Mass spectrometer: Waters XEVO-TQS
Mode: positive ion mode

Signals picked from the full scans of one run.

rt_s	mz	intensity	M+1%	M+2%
323	124.182	3.2e6	-	-
323	118.101	2.9e6	-	-
324	193.691	4.9e6	-	-
324	198.876	4.1e6	-	-
324	191.003	4.0e6	-	-
324	117.781	3.7e6	-	-
324	56.016	3.5e6	-	-
324	143.063	3.1e6	-	-
325	98.004	5.2e6	-	-
325	165.913	4.3e6	-	-
325	183.451	4.1e6	-	-
325	278.690	4.0e6	-	-
325	165.465	3.9e6	-	-
325	129.558	3.6e6	-	-
326	124.758	4.9e6	-	-
326	140.375	4.6e6	-	-
326	123.606	3.9e6	-	-
326	199.708	3.8e6	-	-
326	130.326	3.5e6	-	-
326	141.655	3.4e6	-	-
326	141.591	3.3e6	-	-
326	218.846	3.3e6	-	-
326	98.580	3.0e6	-	-
327	130.070	4.9e6	-	-
327	150.232	4.4e6	-	-
327	166.809	4.3e6	-	-
327	98.196	4.1e6	-	-
327	282.723	3.8e6	-	-
327	199.004	3.4e6	-	-
328	165.593	4.9e6	-	-
328	140.695	4.1e6	-	-
328	145.240	4.1e6	-	-
328	166.873	4.1e6	-	-
328	96.660	4.1e6	-	-
328	156.377	3.6e6	-	-
329	123.542	4.7e6	-	-
329	96.980	4.1e6	-	-
329	193.564	3.3e6	-	-
329	161.049	3.3e6	-	-
330	193.628	4.0e6	-	-
